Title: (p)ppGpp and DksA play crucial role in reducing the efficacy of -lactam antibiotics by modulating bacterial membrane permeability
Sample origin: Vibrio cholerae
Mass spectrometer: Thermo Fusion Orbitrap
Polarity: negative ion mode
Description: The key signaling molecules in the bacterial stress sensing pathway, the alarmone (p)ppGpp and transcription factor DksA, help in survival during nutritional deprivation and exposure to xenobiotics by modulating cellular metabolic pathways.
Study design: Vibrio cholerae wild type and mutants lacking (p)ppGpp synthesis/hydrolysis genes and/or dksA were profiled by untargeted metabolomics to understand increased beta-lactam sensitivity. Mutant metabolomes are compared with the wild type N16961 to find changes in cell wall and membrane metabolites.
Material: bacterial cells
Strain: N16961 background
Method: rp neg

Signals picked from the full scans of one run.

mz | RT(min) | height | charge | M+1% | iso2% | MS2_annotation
437.2406 | 9.45 | 5.3e5 | - | - | - |
410.2219 | 9.45 | 4.8e5 | - | - | - |
787.4744 | 9.45 | 7.1e4 | 1 | 51 | - |
375.0059 | 9.48 | 3.8e4 | - | - | - |
428.9973 | 9.48 | 3.8e4 | - | - | - |
452.9980 | 9.50 | 5.1e4 | - | - | - |
447.0073 | 9.50 | 4.3e4 | - | - | - |
420.9918 | 9.50 | 3.9e4 | - | - | - |
388.9856 | 9.50 | 3.8e4 | - | - | - |
464.9979 | 9.50 | 3.8e4 | - | - | - |
293.1760 | 9.53 | 1.7e6 | 1 | 17 | - |
361.1634 | 9.53 | 1.6e5 | - | - | - |
523.0011 | 9.53 | 8.0e4 | - | - | - |
392.9967 | 9.56 | 4.5e4 | - | - | - |
447.1345 | 9.59 | 4.7e5 | - | - | - |
587.0136 | 9.59 | 7.7e4 | - | - | - |
555.0073 | 9.59 | 7.6e4 | - | - | - |
372.9904 | 9.59 | 7.4e4 | - | - | - |
569.0229 | 9.59 | 6.8e4 | - | - | - |
360.9904 | 9.59 | 6.1e4 | - | - | - |
485.0042 | 9.59 | 5.2e4 | - | - | - |
583.0386 | 9.59 | 5.0e4 | - | - | - |
517.0105 | 9.59 | 4.9e4 | - | - | - |
597.0178 | 9.59 | 4.2e4 | - | - | - |
470.9887 | 9.59 | 4.2e4 | - | - | - |
432.9917 | 9.59 | 3.8e4 | - | - | - |
508.9856 | 9.59 | 3.8e4 | - | - | - |
352.9841 | 9.59 | 3.7e4 | - | - | - |
499.0198 | 9.59 | 3.6e4 | - | - | - |
637.0104 | 9.62 | 7.2e4 | - | - | - |
340.9841 | 9.62 | 6.5e4 | - | - | - |
540.9918 | 9.62 | 5.6e4 | - | - | - |
669.0168 | 9.62 | 5.1e4 | - | - | - |
549.0167 | 9.62 | 5.0e4 | - | - | - |
419.0122 | 9.62 | 3.8e4 | - | - | - |
416.9965 | 9.62 | 3.7e4 | - | - | - |
356.9793 | 9.62 | 3.7e4 | - | - | - |
565.0478 | 9.62 | 3.6e4 | - | - | - |
493.0102 | 9.62 | 3.4e4 | - | - | - |
323.2593 | 9.65 | 8.2e4 | - | - | - |
601.0292 | 9.65 | 7.3e4 | - | - | - |
605.0043 | 9.65 | 7.2e4 | - | - | - |
572.9980 | 9.65 | 6.5e4 | - | - | - |
651.0261 | 9.65 | 6.2e4 | - | - | - |
633.0356 | 9.65 | 5.5e4 | - | - | - |
567.0073 | 9.65 | 4.8e4 | - | - | - |
437.0029 | 9.65 | 4.5e4 | - | - | - |
683.0325 | 9.65 | 4.2e4 | - | - | - |
615.0084 | 9.65 | 4.1e4 | - | - | - |
583.0020 | 9.65 | 3.9e4 | - | - | - |
529.0106 | 9.65 | 3.5e4 | - | - | - |
194.0822 | 9.68 | 9.1e5 | - | - | - | C10H12NO3-
619.0198 | 9.68 | 7.6e4 | 1 | 22 | - |
581.0229 | 9.68 | 4.4e4 | - | - | - |
535.0012 | 9.68 | 4.3e4 | - | - | - |
665.0418 | 9.68 | 3.9e4 | - | - | - |
615.0449 | 9.68 | 3.7e4 | - | - | - |
511.0008 | 9.68 | 3.5e4 | - | - | - |
482.9887 | 9.68 | 3.4e4 | - | - | - |
599.0136 | 9.71 | 4.9e4 | - | - | - |
631.0200 | 9.71 | 4.2e4 | - | - | - |
584.9980 | 9.71 | 4.0e4 | - | - | - |
617.0042 | 9.71 | 3.8e4 | - | - | - |
469.0092 | 9.71 | 3.6e4 | - | - | - |
579.0075 | 9.71 | 3.5e4 | - | - | - |
291.1604 | 9.74 | 1.7e5 | - | - | - | C17H23O4-
502.9950 | 9.74 | 4.6e4 | - | - | - |
655.0013 | 9.74 | 4.3e4 | - | - | - |
547.0013 | 9.74 | 4.0e4 | - | - | - |
590.9888 | 9.74 | 3.5e4 | - | - | - |
622.9950 | 9.77 | 4.4e4 | - | - | - |
390.9811 | 9.77 | 4.1e4 | - | - | - |
454.9937 | 9.77 | 3.8e4 | - | - | - |
613.0293 | 9.77 | 3.4e4 | - | - | - |
487.0001 | 9.80 | 3.5e4 | - | - | - |
249.1531 | 9.86 | 3.5e4 | - | - | - |
702.5083 | 9.92 | 3.7e4 | - | - | - |
215.1653 | 9.98 | 1.8e5 | - | - | - | C12H23O3-
295.1375 | 10.01 | 6.9e4 | 1 | 24 | - |
396.2158 | 10.01 | 5.4e4 | - | - | - | LPE 12:0, C17H36NO7P [M-H]-
233.1548 | 10.04 | 3.7e5 | - | - | - |
440.2421 | 10.04 | 9.7e4 | - | - | - |
850.4832 | 10.07 | 6.5e4 | 1 | 48 | 23 |
283.1375 | 10.10 | 1.5e5 | 1 | 14 | - | C15H23O3S-
686.4766 | 10.10 | 5.4e4 | 1 | 43 | - |
423.2350 | 10.10 | 4.6e4 | - | - | - |
313.2386 | 10.13 | 8.8e4 | - | - | - |
293.1795 | 10.13 | 6.8e4 | - | - | - |
632.4301 | 10.13 | 4.2e4 | 1 | 40 | - | C33H64NO8P [M-H]-
782.4957 | 10.16 | 3.0e5 | 1 | 43 | - | C40H74NNaO10P-
714.5084 | 10.19 | 4.3e6 | 1 | 43 | - | PE 34:2, C39H74NO8P [M-H]-
693.4715 | 10.19 | 3.5e5 | 1 | 40 | 10 |
241.1810 | 10.19 | 1.7e5 | - | - | - | C14H25O3-
466.2577 | 10.19 | 1.3e5 | - | - | - | C21H41NO8P-
704.4878 | 10.22 | 6.7e4 | 1 | 39 | - |
265.1481 | 10.28 | 2.5e7 | 1 | 13 | 4 | C12H26O4S [M-H]-
333.1354 | 10.28 | 3.0e5 | 1 | 13 | - |
350.1256 | 10.28 | 4.2e4 | - | - | - |
307.1586 | 10.31 | 9.7e4 | - | - | - |
309.1532 | 10.37 | 1.4e5 | 1 | 19 | - |
299.2591 | 10.37 | 6.0e4 | - | - | - |
269.2123 | 10.37 | 3.8e4 | - | - | - |
297.1532 | 10.40 | 1.3e7 | 1 | 18 | 5 | C16H25O3S-
424.2471 | 10.40 | 1.4e6 | - | - | - |
365.1405 | 10.40 | 1.8e5 | 1 | 18 | 6 | C17H26NaO5S-
250.1450 | 10.40 | 1.8e5 | - | - | - |
276.1607 | 10.45 | 3.8e5 | - | - | - | C16H22NO3-
511.3042 | 10.45 | 1.2e5 | 1 | 22 | - | LPG 18:0, C24H49O9P [M-H]-
473.2827 | 10.48 | 1.6e5 | 1 | 29 | 5 |
784.5119 | 10.48 | 7.6e4 | 1 | 46 | 13 |
759.5186 | 10.48 | 3.9e4 | 1 | 55 | - |
455.2416 | 10.51 | 2.5e5 | 1 | 20 | - | LPG 14:0, C20H41O9P [M-H]-
450.2628 | 10.54 | 5.3e6 | 1 | 24 | 3 |
717.4716 | 10.54 | 3.8e5 | 1 | 39 | - | C38H71O10P [M-H]-
518.2501 | 10.54 | 2.2e5 | 1 | 25 | 4 |
297.2437 | 10.54 | 6.1e4 | - | - | - |
901.5337 | 10.54 | 3.4e4 | - | - | - |
309.1745 | 10.57 | 3.3e6 | 1 | 15 | - |
377.1617 | 10.57 | 4.3e4 | - | - | - |
323.1686 | 10.63 | 1.5e5 | 1 | 19 | - | C18H27O3S-
321.1741 | 10.63 | 7.3e4 | - | - | - |
279.1637 | 10.63 | 4.8e4 | - | - | - |
269.2124 | 10.66 | 1.7e6 | 1 | 17 | - |
762.4391 | 10.69 | 5.1e4 | 1 | 38 | - |
483.2630 | 10.69 | 4.5e4 | - | - | - |
337.1999 | 10.69 | 3.7e4 | - | - | - |
311.1688 | 10.72 | 2.5e7 | 1 | 19 | 4 | C17H27O3S-
275.1689 | 10.72 | 2.8e5 | 1 | 16 | 5 | C14H27O3S-
379.1561 | 10.72 | 2.7e5 | 1 | 19 | 4 | C18H28NaO5S-
353.2004 | 10.75 | 1.3e6 | 1 | 18 | 5 |
362.2467 | 10.78 | 1.0e5 | - | - | - |
688.4925 | 10.84 | 2.7e6 | 1 | 41 | 7 |
421.2267 | 10.84 | 1.1e6 | 1 | 21 | 3 |
397.2267 | 10.84 | 7.1e5 | 1 | 20 | 4 |
756.4800 | 10.84 | 1.4e5 | 1 | 44 | 10 |
481.2573 | 10.87 | 1.2e6 | 1 | 24 | - | LPG 16:1, C22H43O9P [M-H]-
407.2206 | 10.87 | 6.1e4 | 1 | 21 | - |
716.5240 | 10.90 | 1.1e6 | 1 | 40 | 10 | PE 34:1, C39H76NO8P [M-H]-
441.2529 | 10.90 | 2.6e5 | 1 | 21 | - |
662.4783 | 10.90 | 5.0e4 | 1 | 53 | - |
745.5026 | 10.93 | 8.9e5 | 1 | 43 | - | PG 34:2, C40H75O10P [M-H]-
452.2784 | 10.93 | 4.2e5 | 1 | 22 | - | LPE 16:0, C21H44NO7P [M-H]-
742.5396 | 10.93 | 2.4e5 | 1 | 44 | 11 |
645.4505 | 10.93 | 7.9e4 | 1 | 38 | - | PA 32:1, C35H67O8P [M-H]-
660.4612 | 10.96 | 5.9e5 | 1 | 37 | 4 |
485.2791 | 10.96 | 1.1e5 | 1 | 29 | - |
293.1794 | 10.99 | 7.5e6 | 1 | 14 | 4 |
361.1669 | 10.99 | 5.4e4 | - | - | - | C15H30NaO6S-
337.1843 | 10.99 | 4.1e4 | 1 | 24 | - |
529.3053 | 10.99 | 3.7e4 | - | - | - |
325.1844 | 11.07 | 1.7e7 | 1 | 21 | 4 | C18H29O3S-
452.2784 | 11.07 | 4.3e6 | 1 | 23 | 3 |
478.2939 | 11.07 | 4.5e5 | 1 | 23 | - | LPE 18:1, C23H46NO7P [M-H]-
271.2281 | 11.07 | 1.9e5 | - | - | - |
520.2657 | 11.07 | 1.4e5 | - | - | - |
778.4702 | 11.07 | 6.3e4 | - | - | - |
690.5082 | 11.13 | 7.3e5 | 1 | 42 | 10 | PE 32:0, C37H74NO8P [M-H]-
393.1718 | 11.13 | 2.0e5 | 1 | 23 | - |
758.4965 | 11.13 | 4.3e4 | 1 | 46 | - |
478.2941 | 11.21 | 3.2e6 | 1 | 26 | 4 | LPE 18:1, C23H46NO7P [M-H]-
728.5238 | 11.21 | 1.9e5 | 1 | 45 | 11 | PE 35:2, C40H76NO8P [M-H]-
546.2816 | 11.21 | 9.9e4 | - | - | - |
773.5342 | 11.21 | 5.6e4 | - | - | - | PG 36:2, C42H79O10P [M-H]-
349.2418 | 11.21 | 4.2e4 | 1 | 21 | - |
747.5190 | 11.24 | 4.5e5 | 1 | 44 | 11 | PG 34:1, C40H77O10P [M-H]-
297.2437 | 11.24 | 2.3e5 | 1 | 19 | - |
634.4456 | 11.27 | 1.9e5 | 1 | 36 | 8 | PE 28:0, C33H66NO8P [M-H]-
658.4457 | 11.27 | 1.4e5 | 1 | 43 | - | PE 30:2, C35H66NO8P [M-H]-
271.2281 | 11.30 | 4.7e4 | - | - | - |
409.2363 | 11.36 | 8.9e4 | - | - | - |
337.2057 | 11.39 | 6.1e5 | 1 | 14 | - |
483.2731 | 11.45 | 1.1e6 | 1 | 25 | 4 | LPG 16:0, C22H45O9P [M-H]-
339.2001 | 11.48 | 5.4e6 | 1 | 20 | 4 |
351.2906 | 11.48 | 1.8e5 | 1 | 25 | - |
449.3123 | 11.48 | 4.4e4 | - | - | - |
688.4928 | 11.51 | 7.7e6 | 1 | 41 | 9 |
492.3099 | 11.51 | 5.3e4 | - | - | - |
68.9955 | 11.60 | 4.3e4 | - | - | - |
751.4883 | 11.60 | 3.8e4 | 1 | 44 | - |
381.2318 | 11.63 | 2.7e5 | 1 | 19 | 5 |
756.4800 | 11.63 | 2.2e5 | 1 | 43 | 11 |
116.9207 | 11.66 | 6.5e4 | 1 | 8 | - |
134.8945 | 11.66 | 3.7e4 | - | - | - |
719.4871 | 11.69 | 2.1e6 | 1 | 42 | 9 | PG 32:1, C38H73O10P [M-H]-
509.2886 | 11.69 | 9.4e5 | 1 | 26 | 4 |
115.9205 | 11.69 | 5.8e5 | - | - | - |
130.9440 | 11.69 | 3.7e5 | - | - | - |
100.9334 | 11.69 | 3.4e5 | - | - | - |
82.9717 | 11.69 | 3.9e4 | - | - | - |
132.9233 | 11.72 | 1.0e5 | - | - | - |
375.2754 | 11.72 | 9.2e4 | 1 | 23 | - |
110.9756 | 11.72 | 8.4e4 | - | - | - |
429.1952 | 11.72 | 5.1e4 | - | - | - |
176.9980 | 11.72 | 4.6e4 | - | - | - |
131.9442 | 11.72 | 4.1e4 | - | - | - |
101.9336 | 11.72 | 4.0e4 | - | - | - |
425.2581 | 11.74 | 1.5e5 | 1 | 20 | - |
226.9949 | 11.74 | 5.5e4 | - | - | - | C5H2F7O2-
194.9886 | 11.74 | 4.9e4 | - | - | - |
130.9924 | 11.74 | 4.1e4 | - | - | - |
632.4302 | 11.77 | 4.5e4 | 1 | 39 | - |
209.0043 | 11.77 | 4.1e4 | - | - | - |
144.9917 | 11.77 | 4.0e4 | - | - | - |
702.5084 | 11.80 | 6.8e4 | 1 | 39 | 9 |
818.4507 | 11.80 | 6.2e4 | 1 | 53 | - |
714.5084 | 11.83 | 2.7e6 | 1 | 44 | - | PE 34:2, C39H74NO8P [M-H]-
716.5247 | 11.83 | 5.0e5 | 1 | 43 | 11 |
782.4958 | 11.83 | 1.5e5 | 1 | 47 | 21 | C40H74NNaO10P-
844.4665 | 11.83 | 6.2e4 | 1 | 49 | 26 |
146.9612 | 11.86 | 7.8e4 | - | - | - |
787.4748 | 11.86 | 5.5e4 | 1 | 47 | - |
469.2842 | 11.86 | 5.0e4 | 1 | 22 | - |
117.9285 | 11.86 | 3.5e4 | - | - | - |
174.9560 | 11.89 | 1.3e6 | 1 | 3 | 1 |
304.9142 | 11.93 | 1.5e5 | 1 | 6 | - |
144.9233 | 11.93 | 5.6e4 | - | - | - |
162.8390 | 11.93 | 4.5e4 | - | - | - |
288.9367 | 11.93 | 4.1e4 | - | - | - |
372.9016 | 11.95 | 7.5e4 | - | - | - |
160.8419 | 11.95 | 5.3e4 | - | - | - |
166.9243 | 11.95 | 3.9e4 | - | - | - |
191.9462 | 11.98 | 1.6e5 | - | - | - |
164.9272 | 11.98 | 1.2e5 | - | - | - |
174.8290 | 11.98 | 8.0e4 | - | - | - |
136.8721 | 11.98 | 6.2e4 | - | - | - |
178.8650 | 11.98 | 5.5e4 | - | - | - |
134.8751 | 11.98 | 5.4e4 | - | - | - |
232.9148 | 11.98 | 4.2e4 | - | - | - |
170.8332 | 12.01 | 4.2e5 | 1 | 6 | 49 |
242.9437 | 12.01 | 3.1e5 | 1 | 5 | - |
168.8362 | 12.01 | 2.8e5 | - | - | - |
259.9338 | 12.01 | 7.7e4 | - | - | - |
440.8891 | 12.01 | 6.5e4 | - | - | - |
180.8620 | 12.01 | 6.1e4 | - | - | - |
174.8272 | 12.01 | 4.9e4 | - | - | - |
197.8522 | 12.01 | 4.6e4 | - | - | - |
195.8552 | 12.01 | 4.0e4 | - | - | - |
154.9327 | 12.01 | 3.9e4 | - | - | - |
198.9227 | 12.01 | 3.8e4 | - | - | - |
310.9312 | 12.04 | 1.4e5 | 1 | 6 | - |
327.9214 | 12.04 | 4.4e4 | - | - | - |
368.8898 | 12.04 | 3.9e4 | - | - | - |
119.9468 | 12.10 | 9.5e4 | - | - | - |
226.9661 | 12.10 | 5.9e4 | - | - | - |
514.8934 | 12.10 | 3.8e4 | - | - | - |
300.9024 | 12.10 | 3.7e4 | - | - | - |
508.8767 | 12.10 | 3.7e4 | - | - | - |
378.9186 | 12.13 | 1.1e5 | 1 | 8 | - |
128.9594 | 12.13 | 4.9e4 | - | - | - |
395.9088 | 12.13 | 4.2e4 | - | - | - |
215.9218 | 12.13 | 3.8e4 | - | - | - |
294.9536 | 12.13 | 3.6e4 | - | - | - |
238.9318 | 12.16 | 4.1e4 | - | - | - |
102.9566 | 12.19 | 9.5e4 | - | - | - |
446.9061 | 12.19 | 5.4e4 | 1 | 7 | - |
316.9481 | 12.22 | 8.2e4 | 1 | 8 | - |
248.9606 | 12.25 | 1.5e5 | - | - | - |
333.9383 | 12.28 | 3.6e4 | - | - | - |
384.9356 | 12.31 | 4.1e4 | - | - | - |
230.9559 | 12.43 | 4.5e4 | - | - | - |
180.9732 | 12.46 | 1.8e5 | - | - | - |
93.0077 | 12.55 | 4.9e4 | - | - | - |
152.9784 | 12.55 | 4.0e4 | - | - | - |
111.0198 | 12.60 | 4.4e4 | - | - | - |
132.8677 | 12.75 | 6.8e4 | - | - | - |
115.9205 | 12.75 | 4.4e4 | - | - | - |
96.9694 | 12.81 | 3.7e4 | - | - | - |
87.0086 | 12.87 | 5.3e4 | - | - | - |
101.0242 | 13.05 | 3.5e4 | - | - | - |
96.9599 | 13.08 | 5.2e4 | - | - | - |
111.0198 | 13.11 | 4.5e4 | 1 | 6 | - |
96.9599 | 13.20 | 5.9e4 | - | - | - |
146.9385 | 13.29 | 1.7e5 | - | - | - |
162.8390 | 13.29 | 1.3e5 | - | - | - |
258.9160 | 13.29 | 5.2e4 | - | - | - |
102.9566 | 13.35 | 6.0e4 | - | - | - |
111.0198 | 13.38 | 4.1e4 | - | - | - |
119.9468 | 13.73 | 5.2e4 | - | - | - |
